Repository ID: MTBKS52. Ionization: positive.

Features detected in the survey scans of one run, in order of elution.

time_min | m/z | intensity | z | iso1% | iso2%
6.11 | 111.980 | 1.9e1 | - | - | -
6.11 | 171.996 | 1.3e1 | - | - | -
6.11 | 671.205 | 5.7e1 | - | - | -
6.11 | 211.130 | 1.5e1 | - | - | -
6.13 | 393.076 | 1.7e1 | - | - | -
6.13 | 829.278 | 1.2e1 | - | - | -
6.14 | 186.958 | 4.5e1 | - | - | -
6.16 | 111.984 | 2.6e1 | - | - | -
6.16 | 154.990 | 1.9e1 | - | - | -
6.16 | 169.983 | 1.6e1 | - | - | -
6.20 | 156.973 | 1.5e1 | - | - | -
6.20 | 145.936 | 1.3e1 | - | - | -
6.22 | 478.152 | 1.6e1 | - | - | -
6.22 | 823.359 | 1.8e1 | - | - | -
6.22 | 796.266 | 1.5e1 | - | - | -
6.22 | 154.995 | 1.2e1 | - | - | -
6.23 | 141.958 | 4.1e1 | - | - | -
6.23 | 342.315 | 3.9e1 | - | - | -
6.24 | 801.220 | 3.2e1 | - | - | -
6.25 | 227.024 | 2.3e1 | - | - | -
6.25 | 115.076 | 1.5e1 | - | - | -
6.26 | 112.016 | 2.8e1 | - | - | -
6.26 | 114.974 | 1.2e1 | - | - | -
6.27 | 171.992 | 1.6e1 | - | - | -
6.27 | 100.509 | 1.2e1 | - | - | -
6.28 | 509.152 | 3.7e1 | 1 | 38 | -
6.29 | 331.081 | 4.7e1 | - | - | -
6.30 | 169.981 | 2.1e1 | - | - | -
6.31 | 169.976 | 1.7e1 | - | - | -
6.32 | 143.960 | 1.4e1 | - | - | -
6.33 | 714.291 | 5.1e1 | - | - | -
6.33 | 683.359 | 3.6e1 | - | - | -
6.33 | 179.146 | 2.9e1 | - | - | -
6.33 | 161.133 | 1.9e1 | - | - | -
6.33 | 413.152 | 1.9e1 | - | - | -
6.33 | 241.887 | 1.2e1 | - | - | -
6.34 | 669.184 | 4.2e1 | - | - | -
6.35 | 515.118 | 2.5e1 | - | - | -
6.36 | 475.125 | 2.1e1 | - | - | -
6.37 | 478.153 | 2.6e1 | - | - | -
6.38 | 115.966 | 1.6e1 | - | - | -
6.39 | 154.993 | 1.7e1 | - | - | -
6.39 | 775.195 | 1.7e1 | - | - | -
6.39 | 573.158 | 1.5e1 | - | - | -
6.39 | 111.988 | 1.5e1 | - | - | -
6.40 | 556.159 | 5.9e1 | - | - | -
6.40 | 806.687 | 2.6e1 | - | - | -
6.40 | 418.084 | 1.7e1 | - | - | -
6.41 | 547.291 | 5.7e1 | - | - | -
6.41 | 255.210 | 4.3e1 | - | - | -
6.41 | 832.148 | 4.3e1 | - | - | -
6.41 | 808.205 | 3.1e1 | - | - | -
6.41 | 281.227 | 3.0e1 | - | - | -
6.41 | 282.227 | 1.8e1 | - | - | -
6.44 | 169.976 | 1.5e1 | - | - | -
6.47 | 729.210 | 4.7e1 | - | - | -
6.47 | 159.964 | 1.4e1 | - | - | -
6.48 | 405.121 | 2.9e1 | - | - | -
6.48 | 110.017 | 1.9e1 | - | - | -
6.49 | 171.992 | 1.8e1 | - | - | -
6.49 | 111.518 | 1.2e1 | - | - | -
6.49 | 331.092 | 1.2e1 | - | - | -
6.50 | 112.961 | 1.5e1 | - | - | -
6.51 | 110.019 | 2.4e1 | - | - | -
6.51 | 114.973 | 1.3e1 | - | - | -
6.52 | 169.980 | 1.8e1 | - | - | -
6.52 | 893.795 | 1.2e1 | - | - | -
6.53 | 115.967 | 1.9e1 | - | - | -
6.56 | 139.990 | 1.2e1 | - | - | -
6.58 | 100.509 | 1.7e1 | - | - | -
6.60 | 169.977 | 1.9e1 | - | - | -
6.60 | 171.995 | 1.3e1 | - | - | -
6.61 | 301.253 | 3.2e1 | - | - | -
6.61 | 159.964 | 1.4e1 | - | - | -
6.62 | 801.305 | 2.7e1 | - | - | -
6.63 | 186.958 | 4.6e1 | - | - | -
6.63 | 567.314 | 4.1e1 | - | - | -
6.63 | 513.305 | 2.0e1 | - | - | -
6.66 | 112.017 | 2.8e1 | - | - | -
6.67 | 111.984 | 2.4e1 | - | - | -
6.73 | 838.271 | 1.3e1 | - | - | -
6.74 | 112.016 | 3.4e1 | - | - | -
6.74 | 171.995 | 1.7e1 | - | - | -
6.74 | 558.167 | 1.5e1 | - | - | -
6.75 | 557.164 | 2.3e1 | - | - | -
6.75 | 115.966 | 2.2e1 | - | - | -
6.75 | 803.233 | 2.1e1 | - | - | -
6.75 | 110.016 | 2.0e1 | - | - | -
6.76 | 557.156 | 1.9e1 | - | - | -
6.76 | 159.967 | 1.5e1 | - | - | -
6.77 | 154.990 | 2.2e1 | - | - | -
6.77 | 169.975 | 2.0e1 | - | - | -
6.78 | 186.959 | 5.4e1 | - | - | -
6.80 | 159.962 | 1.6e1 | - | - | -
6.81 | 141.961 | 4.5e1 | - | - | -
6.81 | 139.020 | 1.4e1 | - | - | -
6.85 | 169.980 | 1.9e1 | - | - | -
6.86 | 156.969 | 1.6e1 | - | - | -
6.89 | 114.969 | 1.4e1 | - | - | -
6.93 | 154.993 | 2.3e1 | - | - | -
